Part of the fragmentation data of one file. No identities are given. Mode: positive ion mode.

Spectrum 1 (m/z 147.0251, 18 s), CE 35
strong (>30%): 129.027
weak (<5%): 129.943 129.954

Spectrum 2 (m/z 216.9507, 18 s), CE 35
strong (>30%): 198.920
medium (5-30%): 199.847
weak (<5%): 198.204

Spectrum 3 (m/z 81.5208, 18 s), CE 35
strong (>30%): 56.965 79.018
medium (5-30%): 70.013

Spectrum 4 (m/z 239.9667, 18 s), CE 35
strong (>30%): 198.940 216.951 234.961
medium (5-30%): 166.098 178.097 193.108 194.092 195.124 239.967
weak (<5%): 133.086

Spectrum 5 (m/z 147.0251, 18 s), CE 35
strong (>30%): 129.101

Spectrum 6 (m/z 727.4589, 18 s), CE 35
strong (>30%): 727.459
medium (5-30%): 641.350
weak (<5%): 463.251 601.319 642.354

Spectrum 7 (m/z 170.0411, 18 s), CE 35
strong (>30%): 128.988
medium (5-30%): 129.949

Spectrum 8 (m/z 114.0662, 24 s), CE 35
strong (>30%): 85.937

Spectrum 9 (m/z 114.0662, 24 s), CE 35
strong (>30%): 86.011
weak (<5%): 96.037

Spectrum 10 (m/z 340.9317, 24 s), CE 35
strong (>30%): 272.888
medium (5-30%): 273.860
weak (<5%): 323.003

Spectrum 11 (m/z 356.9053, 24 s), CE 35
strong (>30%): 288.886
weak (<5%): 289.851 289.863

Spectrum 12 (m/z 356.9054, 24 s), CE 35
strong (>30%): 288.872
medium (5-30%): 289.849
weak (<5%): 338.935

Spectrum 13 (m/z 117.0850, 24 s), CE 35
strong (>30%): 98.071 98.987
medium (5-30%): 70.065 89.090
weak (<5%): 56.965 58.065 74.060 99.075 100.024 107.101

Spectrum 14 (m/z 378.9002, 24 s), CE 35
strong (>30%): 242.864

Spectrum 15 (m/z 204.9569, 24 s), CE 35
strong (>30%): 90.977 128.071 130.123 146.081
medium (5-30%): 60.081 100.076 141.102 144.992
weak (<5%): 130.142 163.003

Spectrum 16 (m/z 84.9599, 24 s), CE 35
strong (>30%): 84.960
weak (<5%): 84.011

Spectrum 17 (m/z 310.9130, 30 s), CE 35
strong (>30%): 242.843
weak (<5%): 242.072

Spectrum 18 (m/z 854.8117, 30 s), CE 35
strong (>30%): 446.905 582.888 718.874
medium (5-30%): 378.914 498.922 566.857 634.839 719.796 719.878 786.866

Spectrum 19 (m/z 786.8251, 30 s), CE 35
strong (>30%): 514.847 514.897 582.888
medium (5-30%): 378.913 498.875 498.921 566.857 634.838 651.885 702.899

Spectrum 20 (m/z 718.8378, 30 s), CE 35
strong (>30%): 446.905 582.888
medium (5-30%): 378.913 446.936 514.897 566.913 582.829 650.881
weak (<5%): 498.921 583.892

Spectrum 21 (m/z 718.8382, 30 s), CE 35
strong (>30%): 446.865 582.830
medium (5-30%): 242.916 362.939 498.921 514.847 566.857 566.913 583.892 650.811

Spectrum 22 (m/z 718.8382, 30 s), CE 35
strong (>30%): 446.865 446.905 582.888
medium (5-30%): 378.913 446.936 514.847 566.914 583.893 650.881
weak (<5%): 498.922

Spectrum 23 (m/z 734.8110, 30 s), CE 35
strong (>30%): 446.905 462.838 462.879 598.863
medium (5-30%): 378.882 394.888 462.912 530.872 599.867 666.856

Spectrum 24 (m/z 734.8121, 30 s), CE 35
strong (>30%): 446.905 462.880 598.802 598.864
medium (5-30%): 446.865 462.912 582.830 650.811 666.857
weak (<5%): 530.820

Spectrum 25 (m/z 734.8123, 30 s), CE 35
strong (>30%): 462.838 462.879
medium (5-30%): 258.906 394.888 446.865 462.912 530.820 599.867 666.857
weak (<5%): 326.897

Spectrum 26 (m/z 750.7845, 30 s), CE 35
strong (>30%): 394.888 462.838 478.855 546.847 598.863 614.774
medium (5-30%): 258.889 378.913 462.879 666.856

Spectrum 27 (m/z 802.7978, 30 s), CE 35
strong (>30%): 394.888 462.880 582.888 598.864 666.857
medium (5-30%): 258.906 530.819 667.787 667.859 718.874

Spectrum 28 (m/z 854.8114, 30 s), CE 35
strong (>30%): 582.888 786.866
medium (5-30%): 498.921 514.897 566.857 634.838 702.899 719.795 719.878 770.891

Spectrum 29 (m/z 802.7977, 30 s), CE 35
strong (>30%): 446.905 462.880 582.888 598.864 666.857
medium (5-30%): 378.913 394.888 667.787 667.859 734.765

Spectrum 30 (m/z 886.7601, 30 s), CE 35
strong (>30%): 462.880 478.855 614.839 666.857 682.831 750.824 818.817
medium (5-30%): 546.847 598.864 614.774

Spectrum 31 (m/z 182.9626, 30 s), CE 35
strong (>30%): 141.959 182.963
medium (5-30%): 112.037 140.962 154.046 159.969 160.961 165.100 166.084 172.057

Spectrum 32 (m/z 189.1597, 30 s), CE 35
strong (>30%): 130.061
medium (5-30%): 59.905 84.034
weak (<5%): 129.012 129.069 131.036 142.973 143.010

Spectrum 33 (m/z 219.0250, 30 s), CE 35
strong (>30%): 82.946
medium (5-30%): 90.978 159.055 178.228
weak (<5%): 106.879 150.935 190.972 190.983

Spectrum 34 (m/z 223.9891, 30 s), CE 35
strong (>30%): 134.027 196.057 200.973 205.035 206.041 218.984
medium (5-30%): 130.086 207.025 219.985 223.989

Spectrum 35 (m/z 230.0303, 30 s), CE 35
strong (>30%): 112.896 140.068 212.089
medium (5-30%): 114.066 114.893 139.048 139.087 169.986 170.042 176.052

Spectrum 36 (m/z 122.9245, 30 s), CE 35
strong (>30%): 82.014 100.024 104.071
medium (5-30%): 79.054 105.034 118.035
weak (<5%): 56.049 86.993 105.003 105.074

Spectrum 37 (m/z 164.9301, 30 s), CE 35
strong (>30%): 62.982 120.003
weak (<5%): 60.081 102.091 105.043 120.102 120.966 121.007 121.084 134.019

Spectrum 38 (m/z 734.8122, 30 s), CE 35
strong (>30%): 462.880 598.864
medium (5-30%): 258.906 446.905 462.912 582.888 599.867
weak (<5%): 326.897 530.820 650.881

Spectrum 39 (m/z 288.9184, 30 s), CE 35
strong (>30%): 220.934
weak (<5%): 90.977 221.938

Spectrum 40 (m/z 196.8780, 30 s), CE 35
strong (>30%): 152.068
medium (5-30%): 80.948 132.003 178.972 179.090 180.100
weak (<5%): 83.022 112.896 151.951 180.075

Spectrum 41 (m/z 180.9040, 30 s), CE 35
strong (>30%): 162.998
weak (<5%): 104.992 120.987 122.071 132.987 135.977 161.052 162.076 163.049 179.063

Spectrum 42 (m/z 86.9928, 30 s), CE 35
strong (>30%): 86.993
medium (5-30%): 68.982

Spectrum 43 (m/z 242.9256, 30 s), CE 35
strong (>30%): 174.943
medium (5-30%): 106.947
weak (<5%): 106.955 158.968 184.032 184.042

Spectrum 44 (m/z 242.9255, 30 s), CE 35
strong (>30%): 174.938
medium (5-30%): 106.951 184.037
weak (<5%): 158.964 175.941 223.989

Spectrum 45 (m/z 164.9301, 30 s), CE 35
strong (>30%): 62.982 120.003
medium (5-30%): 102.055 120.966 122.084
weak (<5%): 94.052 134.019

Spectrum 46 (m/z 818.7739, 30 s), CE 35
strong (>30%): 462.880 478.855 546.847 598.864 614.839 682.831 750.823
medium (5-30%): 394.888 410.863 682.757

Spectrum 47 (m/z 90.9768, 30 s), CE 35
strong (>30%): 70.013 79.018 88.023
medium (5-30%): 56.965 61.040 68.007 77.013 89.022

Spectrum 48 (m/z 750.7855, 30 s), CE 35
strong (>30%): 462.879 478.855 546.847 614.774
medium (5-30%): 378.913 478.810 530.820 598.864 614.839 666.856

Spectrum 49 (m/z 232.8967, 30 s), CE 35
strong (>30%): 96.922
medium (5-30%): 164.930
weak (<5%): 112.896 114.893 143.031 203.077

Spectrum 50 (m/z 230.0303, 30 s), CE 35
strong (>30%): 112.896 114.893 139.048 140.068 162.025 169.986 212.089
medium (5-30%): 169.059 170.041 210.980

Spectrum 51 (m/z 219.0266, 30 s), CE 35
strong (>30%): 82.945 159.051
medium (5-30%): 103.951 130.086 160.097 162.025 177.061 200.139 201.160 201.962

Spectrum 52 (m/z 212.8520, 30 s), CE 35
strong (>30%): 152.068 153.072 194.946
medium (5-30%): 83.022 96.922 154.073 196.048
weak (<5%): 117.988 136.940 196.022

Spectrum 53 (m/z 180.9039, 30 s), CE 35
strong (>30%): 162.998
medium (5-30%): 112.896 135.977 161.980
weak (<5%): 78.956 104.992 105.034 120.003 120.987 162.076

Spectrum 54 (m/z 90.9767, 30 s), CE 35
strong (>30%): 86.018 88.023
medium (5-30%): 56.965 61.040
weak (<5%): 79.018

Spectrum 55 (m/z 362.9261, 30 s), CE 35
strong (>30%): 226.890

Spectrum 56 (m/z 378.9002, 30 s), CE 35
strong (>30%): 242.894

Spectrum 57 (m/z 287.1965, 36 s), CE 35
strong (>30%): 144.042
weak (<5%): 144.990

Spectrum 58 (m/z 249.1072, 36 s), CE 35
strong (>30%): 136.048
weak (<5%): 97.029 134.019 137.051 189.047 192.015 231.072

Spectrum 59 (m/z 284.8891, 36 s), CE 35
strong (>30%): 164.930 266.879
medium (5-30%): 267.083 268.067
weak (<5%): 146.043 169.095 169.986 212.077 214.056 241.104

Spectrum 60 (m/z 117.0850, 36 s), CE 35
strong (>30%): 89.044
weak (<5%): 97.953 98.112

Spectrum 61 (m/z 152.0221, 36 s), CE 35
strong (>30%): 76.076 110.071
medium (5-30%): 107.033 110.060
weak (<5%): 77.079 123.055 133.105 134.060 134.071 135.044

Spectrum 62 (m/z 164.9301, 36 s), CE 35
strong (>30%): 60.081 105.043 120.003
medium (5-30%): 61.084 62.982 102.091 104.042 120.102 120.966 146.081

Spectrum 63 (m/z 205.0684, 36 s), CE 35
strong (>30%): 144.992 146.081 156.987 163.003 181.013
medium (5-30%): 114.066 128.071 130.086 130.123 141.102

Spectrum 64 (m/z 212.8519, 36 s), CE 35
strong (>30%): 138.051 167.084 194.940 194.951 195.068 195.080 196.016 196.027
medium (5-30%): 152.072 194.098

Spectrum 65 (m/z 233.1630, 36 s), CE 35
strong (>30%): 117.085
medium (5-30%): 191.077 215.103
weak (<5%): 118.088 125.071 214.948 215.016 217.056

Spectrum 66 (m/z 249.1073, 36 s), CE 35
strong (>30%): 136.045
medium (5-30%): 97.030 134.022 136.065 231.055 231.066 231.079
weak (<5%): 189.019 189.042 189.053

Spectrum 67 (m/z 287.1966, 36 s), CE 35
strong (>30%): 144.047
weak (<5%): 144.972 145.010

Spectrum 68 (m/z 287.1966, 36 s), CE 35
strong (>30%): 144.035
medium (5-30%): 144.980

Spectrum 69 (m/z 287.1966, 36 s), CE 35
strong (>30%): 144.009
weak (<5%): 110.053 144.958 145.029 158.091

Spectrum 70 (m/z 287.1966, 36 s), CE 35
strong (>30%): 144.093
weak (<5%): 144.978 144.993

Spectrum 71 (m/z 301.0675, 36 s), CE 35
strong (>30%): 180.904 282.852
medium (5-30%): 164.930
weak (<5%): 170.092 185.960 241.018 257.012 258.923 262.842 283.056

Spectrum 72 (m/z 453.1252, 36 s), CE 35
strong (>30%): 278.084 278.104
medium (5-30%): 275.731
weak (<5%): 259.089 354.982 435.094 435.131

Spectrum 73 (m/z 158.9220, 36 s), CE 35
strong (>30%): 70.065 71.049 88.076 88.088 112.060
medium (5-30%): 70.029 71.061 98.987 100.077 112.088

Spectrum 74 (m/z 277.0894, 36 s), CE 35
strong (>30%): 114.066 242.077 260.088
medium (5-30%): 115.036 145.061 173.056 185.042 259.036 259.129 260.076

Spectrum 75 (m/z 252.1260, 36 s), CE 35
strong (>30%): 136.048 139.067
medium (5-30%): 234.085 235.119
weak (<5%): 130.086 137.051 191.129 192.014 217.108 234.012

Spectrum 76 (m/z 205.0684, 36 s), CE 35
strong (>30%): 144.992 146.081 156.987
medium (5-30%): 114.066 128.071 130.086 130.123 141.102 160.097 163.003

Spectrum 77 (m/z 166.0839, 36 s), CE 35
strong (>30%): 100.112
medium (5-30%): 70.065 138.103 147.003
weak (<5%): 58.065 62.982 88.997 120.987 122.094 138.089

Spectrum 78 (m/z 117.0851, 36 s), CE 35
strong (>30%): 89.007
weak (<5%): 70.035 98.012

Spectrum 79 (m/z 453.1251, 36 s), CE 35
strong (>30%): 277.037

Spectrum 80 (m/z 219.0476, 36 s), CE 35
strong (>30%): 144.102
medium (5-30%): 136.062 143.031 145.069 148.062 176.055
weak (<5%): 144.065 175.108 201.037 202.108

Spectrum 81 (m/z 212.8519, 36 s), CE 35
strong (>30%): 138.055 194.946 196.022
medium (5-30%): 98.021 136.940 152.032 155.041 170.092 195.038 195.074

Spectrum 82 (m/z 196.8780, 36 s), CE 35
strong (>30%): 178.972
medium (5-30%): 132.003 136.048 136.931 139.067 152.068 153.958 154.942 159.019 179.090

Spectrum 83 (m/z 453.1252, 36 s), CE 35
strong (>30%): 277.065

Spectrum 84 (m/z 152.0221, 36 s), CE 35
strong (>30%): 76.076
weak (<5%): 77.079

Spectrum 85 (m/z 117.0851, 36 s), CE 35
strong (>30%): 70.065 98.096 99.104
medium (5-30%): 89.090 98.060 100.107
weak (<5%): 71.068

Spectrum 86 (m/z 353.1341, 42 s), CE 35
strong (>30%): 177.102
medium (5-30%): 178.105 180.904 244.079 316.837 336.066
weak (<5%): 146.060 164.930 334.892 335.032

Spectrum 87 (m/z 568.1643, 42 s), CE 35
strong (>30%): 532.780 550.792
medium (5-30%): 316.837 388.121 432.869 470.823 549.811 549.919 550.174 550.919

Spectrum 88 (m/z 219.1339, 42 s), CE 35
strong (>30%): 156.055 173.067
weak (<5%): 157.003 157.018 175.997

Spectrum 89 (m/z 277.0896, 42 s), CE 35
strong (>30%): 202.886 218.860 219.035 238.863 240.860 258.941
medium (5-30%): 180.904 185.042 202.951 203.052

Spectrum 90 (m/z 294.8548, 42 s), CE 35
strong (>30%): 196.878 276.844
medium (5-30%): 174.896 180.003 181.965 252.023 256.834
weak (<5%): 196.963 234.013 278.075

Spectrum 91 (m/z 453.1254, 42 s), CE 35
strong (>30%): 277.093 434.758
medium (5-30%): 202.886 278.096 322.845 415.022 416.894 435.856 435.907
weak (<5%): 316.838

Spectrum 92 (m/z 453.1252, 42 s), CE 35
strong (>30%): 277.044
weak (<5%): 277.968

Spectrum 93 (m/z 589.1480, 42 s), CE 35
strong (>30%): 238.077 256.088 274.100 298.040 364.075 505.126 535.087 535.139 553.151 571.105

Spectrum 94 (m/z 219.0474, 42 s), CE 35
strong (>30%): 148.062 156.102
medium (5-30%): 90.055 117.085 144.065 145.069 176.055 176.103 200.092 202.071

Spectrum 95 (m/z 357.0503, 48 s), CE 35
strong (>30%): 114.066
medium (5-30%): 229.155 277.093 312.203
weak (<5%): 115.070 182.081 242.161 258.980 339.214 340.185

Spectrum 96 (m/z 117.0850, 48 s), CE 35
strong (>30%): 89.026
weak (<5%): 97.966 97.991 98.942

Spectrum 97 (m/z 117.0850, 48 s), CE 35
strong (>30%): 89.032
medium (5-30%): 98.006 99.065
weak (<5%): 69.987

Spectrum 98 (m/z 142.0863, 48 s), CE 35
strong (>30%): 96.063
medium (5-30%): 123.993

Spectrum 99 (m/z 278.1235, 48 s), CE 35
strong (>30%): 214.088 232.081
medium (5-30%): 130.050
weak (<5%): 148.014 148.060 215.060 215.151 233.016 233.041

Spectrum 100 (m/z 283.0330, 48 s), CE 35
strong (>30%): 134.100 154.003 162.017 180.899 180.909 236.082 236.097 237.029 241.023 241.039

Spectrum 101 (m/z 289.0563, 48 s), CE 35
strong (>30%): 157.061 168.102 186.912
medium (5-30%): 152.032 156.077 169.986 175.119 191.077 271.934 272.087

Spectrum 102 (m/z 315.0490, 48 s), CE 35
strong (>30%): 201.990
medium (5-30%): 152.022 196.878 202.993 296.074
weak (<5%): 164.930 198.876 216.014 217.056 257.975

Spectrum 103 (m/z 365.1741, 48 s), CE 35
strong (>30%): 144.104 185.074
medium (5-30%): 130.088 217.058 230.144 278.150 289.062 289.082 304.167 306.110

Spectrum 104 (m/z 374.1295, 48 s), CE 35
strong (>30%): 145.052 260.186 260.204 321.067 339.103
medium (5-30%): 127.041 275.973 275.993 303.080 339.077

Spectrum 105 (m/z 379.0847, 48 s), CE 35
strong (>30%): 203.045
medium (5-30%): 204.061 204.091
weak (<5%): 138.057 186.080 199.026 204.048 204.079 361.057 361.086

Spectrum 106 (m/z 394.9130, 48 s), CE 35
strong (>30%): 296.936 358.892 376.902
medium (5-30%): 164.930 274.954 320.913 332.913 336.774 351.890
weak (<5%): 202.886

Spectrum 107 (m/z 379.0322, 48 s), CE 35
strong (>30%): 114.066 136.048 203.053
medium (5-30%): 262.908 267.059 299.099 319.000 337.011 360.929 361.196

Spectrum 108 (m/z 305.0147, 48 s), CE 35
strong (>30%): 152.032 184.004 185.960 202.886 244.993 260.002
medium (5-30%): 176.029 214.983 287.123 287.908

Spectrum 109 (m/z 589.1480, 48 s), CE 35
strong (>30%): 274.080 274.100 298.040 298.061 571.105 571.162
medium (5-30%): 238.077 364.075 505.126 535.139

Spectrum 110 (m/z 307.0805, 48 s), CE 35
strong (>30%): 170.021
medium (5-30%): 164.930 288.860 288.891 289.140
weak (<5%): 171.025 186.944 191.040 192.024 289.041

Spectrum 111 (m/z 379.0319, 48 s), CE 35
strong (>30%): 114.066 136.048 360.928
medium (5-30%): 180.904 203.053 258.980 274.928 280.962 305.014 316.939

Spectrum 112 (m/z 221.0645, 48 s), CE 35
strong (>30%): 156.102 157.105 174.113 174.991 179.079 203.066
medium (5-30%): 104.992 174.132 193.002 203.054

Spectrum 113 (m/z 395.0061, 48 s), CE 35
strong (>30%): 152.022 279.978 309.928
medium (5-30%): 114.066 278.881 281.947 305.933 335.006 347.944 376.902

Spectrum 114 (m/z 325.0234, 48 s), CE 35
strong (>30%): 189.988 280.002 306.832 307.997
medium (5-30%): 142.948 180.904 182.902 193.058 195.980 211.069

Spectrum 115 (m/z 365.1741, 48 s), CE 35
strong (>30%): 185.085
medium (5-30%): 130.088 144.104 186.088 217.058 278.150 289.082 304.167 306.110
weak (<5%): 230.144

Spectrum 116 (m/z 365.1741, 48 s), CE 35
strong (>30%): 144.104 186.088 217.058 278.130 278.150 289.082 304.167 306.087 306.110
medium (5-30%): 130.088

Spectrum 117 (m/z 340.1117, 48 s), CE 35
strong (>30%): 211.069 322.806
medium (5-30%): 164.930 165.013 196.878 198.876 265.079 304.826 322.101 323.085

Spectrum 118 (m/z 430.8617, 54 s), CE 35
strong (>30%): 332.834
